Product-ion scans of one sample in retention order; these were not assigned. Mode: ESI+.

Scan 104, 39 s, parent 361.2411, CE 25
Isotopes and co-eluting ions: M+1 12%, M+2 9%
131.9959:18 202.0777:84 209.0480:100 293.1421:25 318.1059:20 349.0419:19

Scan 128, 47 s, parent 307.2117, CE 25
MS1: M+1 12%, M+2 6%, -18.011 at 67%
155.0190:17 171.0139:100 172.0137:7 223.1179:8 239.1128:47 240.1142:6 307.2117:48

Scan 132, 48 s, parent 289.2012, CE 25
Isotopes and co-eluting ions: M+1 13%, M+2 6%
73.9547:7 116.8838:6 155.0190:20 171.0139:100 202.0777:25 220.1617:6 223.1175:6 227.2005:14 236.0334:6 239.1129:24

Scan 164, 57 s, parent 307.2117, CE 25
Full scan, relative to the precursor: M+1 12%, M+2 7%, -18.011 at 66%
155.0190:16 171.0139:100 172.0136:8 223.1180:7 239.1128:45 240.1139:6 307.2117:46

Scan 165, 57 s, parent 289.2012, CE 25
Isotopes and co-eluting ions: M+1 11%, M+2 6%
57.0699:10 137.0082:9 139.0058:10 150.9349:13 153.0033:41 155.0189:24 171.0139:100 172.0141:11 202.0777:36 204.0918:8 221.1027:21 227.1999:14 239.1125:17

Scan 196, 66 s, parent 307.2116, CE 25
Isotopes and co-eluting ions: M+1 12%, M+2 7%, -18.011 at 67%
153.0034:4 155.0190:17 171.0139:100 172.0137:9 223.1179:10 239.1128:51 240.1145:7 307.2116:54

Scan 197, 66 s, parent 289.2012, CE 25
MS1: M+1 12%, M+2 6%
71.0856:9 115.8832:9 150.9285:11 150.9344:14 153.0032:39 155.0189:24 171.0138:100 200.0626:10 202.0777:39 221.1024:13 227.2005:15 239.1128:32 245.1093:9 278.0679:9

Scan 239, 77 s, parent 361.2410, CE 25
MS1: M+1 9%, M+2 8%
100.8537:17 113.0014:19 119.0850:21 160.9955:21 202.0777:80 209.0483:100 293.1413:41

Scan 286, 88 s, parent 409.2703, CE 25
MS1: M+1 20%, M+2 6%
173.5433:2 202.0777:2 409.2712:100

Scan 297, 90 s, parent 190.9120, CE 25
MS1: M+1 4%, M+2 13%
84.9597:45 98.0534:17 100.0244:20 122.9244:94 149.0234:29 149.0447:55 150.0448:24 150.9328:19 151.0242:30 167.0553:100 169.0347:67

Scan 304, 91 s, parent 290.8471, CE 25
93.1138:24 122.9245:100 150.9207:24 150.9312:23 150.9441:25 171.0147:21 173.0097:23 192.1491:21 201.1508:19 202.0777:87 241.0257:20 282.2156:19

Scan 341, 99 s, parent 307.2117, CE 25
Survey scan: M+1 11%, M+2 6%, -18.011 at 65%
153.0034:3 155.0190:17 171.0139:100 172.0136:8 223.1180:9 239.1129:48 240.1144:6 307.2117:49

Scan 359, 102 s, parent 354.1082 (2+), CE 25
85.0284:16 91.0390:23 97.0283:18 127.0388:11 145.0491:8 173.5457:16 174.0445:16 174.5461:8 183.0500:37 183.5508:7 192.0554:16 202.0777:16 245.0505:17 255.0711:13 263.0615:26 264.0618:10 264.0766:30 264.5776:13 265.0773:6 273.0822:16 285.0093:12 287.0617:6 305.0719:43 306.0733:12 336.0974:9 345.1030:48 345.6049:15 346.1044:13 347.0825:14 354.1085:100 365.0931:18 373.0817:5 383.1031:8 425.1139:13 448.8985:5 530.5911:5

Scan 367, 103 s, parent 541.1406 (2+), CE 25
127.0390:9 145.0495:20 163.0602:18 173.5434:6 202.0777:6 271.0461:6 277.0005:21 280.0515:9 319.0096:4 325.1130:14 337.0218:15 352.0724:11 352.5743:3 361.0780:19 361.5792:7 362.0787:9 369.0880:4 369.5855:9 370.0833:100 370.5849:29 371.0839:51 379.0321:18 380.0353:3 395.0481:3 397.0425:43 398.0459:4 399.0430:6 619.1147:14 621.1184:3 739.1578:11

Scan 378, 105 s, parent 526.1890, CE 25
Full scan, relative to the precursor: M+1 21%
184.0733:100 202.0777:6 345.1033:4 354.1085:28 355.1079:6

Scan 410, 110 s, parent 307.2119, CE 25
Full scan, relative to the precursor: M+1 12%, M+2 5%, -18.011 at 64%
155.0190:16 171.0139:100 172.0136:8 223.1179:9 239.1128:49 240.1146:6 307.2118:49

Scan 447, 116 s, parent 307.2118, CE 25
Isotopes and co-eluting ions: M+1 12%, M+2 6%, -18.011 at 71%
153.0033:3 155.0190:17 171.0139:100 172.0137:7 223.1180:9 239.1129:48 240.1143:6 307.2117:53

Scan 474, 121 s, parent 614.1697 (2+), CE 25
114.9093:6 120.8236:6 127.0387:13 129.6542:7 145.0493:24 146.2956:7 152.2942:7 153.6500:7 163.0600:18 173.5428:9 173.5494:9 202.0777:33 206.0394:9 263.0490:9 271.0464:11 277.0007:21 280.0529:11 337.0223:12 361.0782:11 370.0841:33 370.5861:15 371.0863:17 378.2184:9 379.0329:14 397.0431:38 434.1082:15 435.1097:11 442.6148:20 443.1134:100 443.6147:37 444.1138:51 456.0545:13 623.4161:9 625.8492:10

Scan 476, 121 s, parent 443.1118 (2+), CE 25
100.1120:4 127.0388:6 145.0496:6 174.9688:6 202.0777:5 228.9792:4 233.9821:11 234.9885:7 258.9910:4 271.0458:5 275.9928:10 277.0006:97 278.0030:11 289.0011:8 295.0111:10 319.0113:5 331.0114:3 337.0218:26 338.0253:4 361.0784:7 370.0833:12 379.0325:13 396.0355:10 397.0428:100 398.0460:23 414.0460:5 415.0506:5 434.1048:3 443.1131:6

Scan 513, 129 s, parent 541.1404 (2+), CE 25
127.0389:11 145.0495:18 163.0601:12 173.5441:5 202.0777:5 271.0461:8 271.5484:3 272.0464:3 277.0006:17 280.0516:9 280.5535:3 281.0520:3 289.0570:6 290.0574:6 325.1128:9 337.0220:13 339.0239:4 352.0732:9 360.5807:4 361.0781:27 361.5804:5 362.0789:10 369.0860:4 369.5854:12 370.0833:100 370.5851:30 371.0839:64 379.0318:17 380.0360:3 396.0357:4 397.0430:34 398.0449:4 399.0436:11 456.0557:5 619.1155:12 739.1584:7

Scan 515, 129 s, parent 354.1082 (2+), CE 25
85.0283:19 89.5792:10 91.0389:21 95.5304:10 97.0280:17 107.5526:10 109.0943:10 114.0165:12 127.0388:11 147.9125:11 150.9383:13 173.5461:15 174.0445:14 183.0500:28 202.0777:40 231.0422:11 245.0491:14 255.0705:26 255.5724:11 264.0768:54 264.5779:14 265.0766:11 273.0817:21 282.2318:11 285.0092:11 305.0716:44 311.5556:10 331.3024:14 336.0976:15 345.1031:52 345.6034:24 346.1027:15 347.0822:22 354.1085:100 365.0926:20 478.2979:13

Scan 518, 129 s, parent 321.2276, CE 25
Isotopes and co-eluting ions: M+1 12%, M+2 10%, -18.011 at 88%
89.8677:3 100.8612:3 104.9510:4 123.0542:3 150.9197:4 150.9311:4 150.9373:6 151.0241:15 153.0396:21 157.0091:4 167.0190:38 169.0347:39 171.0143:7 185.0296:41 202.0777:12 219.1232:20 235.1181:18 237.1337:70 238.1352:9 253.1287:12 303.2171:62 304.2191:15 321.2278:100

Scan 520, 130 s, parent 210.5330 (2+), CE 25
65.6681:8 71.6855:8 81.0702:10 85.0284:14 95.0856:16 97.0284:100 102.9118:8 103.2027:8 109.1012:17 123.0804:14 127.0389:11 132.9583:19 136.1119:10 150.9686:16 151.0751:9 156.9585:12 157.3888:8 158.9737:9 173.5426:26 173.5515:10 174.9688:14 176.9843:11 179.0926:17 186.9690:10 191.0387:21 193.1225:9 198.0050:8 198.9687:50 199.0253:16 200.0446:9 202.0777:31 207.8983:8 216.9793:18 234.9899:43

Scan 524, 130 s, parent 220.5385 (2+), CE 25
66.2790:10 74.9478:10 85.0285:21 89.7922:10 91.4432:9 93.7201:10 97.0284:100 98.0316:12 99.3185:9 110.1621:9 127.0391:23 152.0036:12 161.0280:10 161.0960:71 163.0126:9 173.5467:21 176.9691:32 180.0659:14 188.9690:13 200.9695:20 202.0777:39 203.1064:14 218.9801:14 236.9904:33 247.7059:9 250.5143:10 255.0014:13 291.7987:9 356.4991:10 361.2676:9

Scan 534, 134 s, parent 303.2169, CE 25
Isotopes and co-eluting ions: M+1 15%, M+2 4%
70.0805:27 97.0613:22 185.0296:50 200.1138:23 202.0777:100 226.8461:23 233.0815:24 237.1332:27 240.7993:25

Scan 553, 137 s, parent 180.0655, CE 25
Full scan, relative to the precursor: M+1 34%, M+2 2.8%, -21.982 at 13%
79.0543:7 80.0496:8 94.0651:4 105.0574:4 106.0651:28 108.0445:100 111.9685:4 116.9719:6 117.9797:7 122.0600:5 134.0601:44 137.0823:12 149.0454:3 152.0706:82 161.9691:3 162.0913:8 163.0611:4 167.0557:3 180.0654:45

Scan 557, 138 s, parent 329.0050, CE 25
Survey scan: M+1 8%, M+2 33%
98.9841:100 129.0546:5 150.9341:3 171.0140:7 174.9921:20 176.9891:9 202.0777:7 239.1125:3 251.0004:4 252.9972:6 307.2112:3

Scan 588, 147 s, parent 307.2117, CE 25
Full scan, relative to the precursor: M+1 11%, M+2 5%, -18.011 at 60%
137.0085:4 153.0034:29 155.0190:20 171.0140:100 172.0136:7 221.1024:22 223.1180:11 239.1128:36 240.1138:5 289.2012:17 290.2032:4 307.2117:42

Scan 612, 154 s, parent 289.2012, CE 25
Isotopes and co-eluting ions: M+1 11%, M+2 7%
114.1232:7 136.0432:8 155.0189:14 171.0139:100 180.2056:7 200.0617:9 202.0777:32 227.2013:11 239.1132:24

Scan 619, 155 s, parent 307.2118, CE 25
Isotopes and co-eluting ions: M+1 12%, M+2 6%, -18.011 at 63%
137.0085:5 153.0034:27 154.0029:3 155.0190:20 171.0139:100 172.0137:7 221.1023:23 223.1179:12 239.1128:40 240.1138:5 289.2012:21 290.2032:5 307.2116:48

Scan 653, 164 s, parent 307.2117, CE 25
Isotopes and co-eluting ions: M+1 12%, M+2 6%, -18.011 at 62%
137.0085:4 153.0034:30 155.0190:19 171.0139:100 172.0137:7 221.1023:20 223.1180:11 239.1128:37 240.1144:6 289.2012:21 290.2033:5 307.2117:50

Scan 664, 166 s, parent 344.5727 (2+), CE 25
84.6341:10 85.0285:11 97.0284:11 102.3549:11 121.0281:12 126.0548:21 127.0386:12 130.0189:10 145.0496:17 146.0527:18 150.9305:13 150.9406:15 163.0597:23 167.0339:18 173.5484:12 174.9686:19 194.7791:10 196.1432:10 198.9686:14 202.0777:42 214.0711:16 232.0804:15 234.9905:13 274.0923:67 277.0009:82 279.0013:26 289.0003:16 289.4604:14 292.1030:100 300.9994:17 379.0336:31

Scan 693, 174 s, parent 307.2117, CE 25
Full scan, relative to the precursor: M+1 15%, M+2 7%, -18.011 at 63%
155.0190:17 171.0139:100 172.0137:8 223.1179:10 239.1128:50 240.1141:7 307.2117:58

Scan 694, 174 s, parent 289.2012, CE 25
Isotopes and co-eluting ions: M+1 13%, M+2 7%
57.0700:8 124.8682:7 139.0056:18 141.0028:14 150.9323:9 150.9384:11 153.0032:28 155.0190:24 171.0138:100 174.9613:20 176.9584:20 201.7693:7 202.0777:30 221.1020:23 227.2011:9 239.1129:24

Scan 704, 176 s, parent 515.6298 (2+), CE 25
101.6080:8 105.1137:9 116.0198:9 127.0388:56 132.2070:11 137.5054:14 137.5174:11 145.0493:100 146.0526:13 163.0601:92 167.7885:12 173.0213:25 173.5445:31 202.0777:57 222.8427:16 263.9766:15 263.9922:17 274.0921:22 277.0007:72 325.1130:60 379.0323:23 397.0434:41 399.0447:21 415.9632:16 568.0963:41 570.0965:19 687.1367:23 688.1411:77 689.1453:26 690.1390:42

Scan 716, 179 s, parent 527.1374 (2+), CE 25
102.9227:9 122.2282:10 128.2930:10 128.4630:8 128.4959:10 138.0549:52 143.1594:11 162.3313:17 168.0655:39 171.2573:13 198.4591:12 202.0777:49 202.8302:13 204.0865:51 211.0502:14 245.1899:13 245.4034:13 253.9479:13 258.0048:15 274.0920:100 277.0008:35 292.1030:70 324.4450:14 366.1400:94 367.1437:23 396.0327:13 397.0430:28 402.6935:13 418.1932:14 420.0595:72 422.0605:24 527.1400:43 657.2339:17 793.6365:18 977.9993:14 1032.4526:15

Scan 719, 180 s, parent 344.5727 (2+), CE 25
85.0285:13 97.0285:7 121.0284:11 126.0549:9 145.0494:16 146.0525:9 150.0556:7 164.0642:10 167.0337:25 173.5412:8 173.5488:13 174.9686:11 179.0337:12 186.9684:8 196.0607:7 197.0443:18 198.9688:11 202.0777:20 215.0556:9 216.9793:8 234.9903:15 256.0815:9 274.0924:100 275.0960:7 277.0009:83 278.0035:7 279.0011:16 289.0013:13 292.1031:56 297.0113:9 301.0005:9 337.0217:11 379.0328:46 380.0343:9 381.0333:14 397.0446:8

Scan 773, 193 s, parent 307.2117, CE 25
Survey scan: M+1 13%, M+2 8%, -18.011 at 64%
153.0035:3 155.0191:17 171.0139:100 172.0137:8 223.1179:9 239.1129:45 240.1144:7 307.2117:44

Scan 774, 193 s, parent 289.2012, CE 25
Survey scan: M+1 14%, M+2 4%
71.0855:10 76.0512:8 81.9611:9 139.0060:9 150.9341:15 151.9538:11 153.0036:24 155.0190:27 171.0139:100 202.0777:37 208.1851:8 221.1025:10 223.1181:12 227.2004:19 239.1133:31

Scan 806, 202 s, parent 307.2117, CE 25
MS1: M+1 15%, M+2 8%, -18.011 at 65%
155.0190:17 171.0139:100 172.0137:8 223.1181:9 239.1129:46 240.1143:6 307.2117:50

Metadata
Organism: Homo sapiens
Mass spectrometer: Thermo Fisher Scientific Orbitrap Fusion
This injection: material: breast milk; clinical group: maternal vitamin D sufficient (25-D >45 ng/mL); extract: methanol; sample source: Maternal Breast Milk MS Ionization; chromatography: Reversed phase; Phenomenex Luna C18 (100 mm x 1 mm, 3-micron, 100 angstrom Pore)
Project: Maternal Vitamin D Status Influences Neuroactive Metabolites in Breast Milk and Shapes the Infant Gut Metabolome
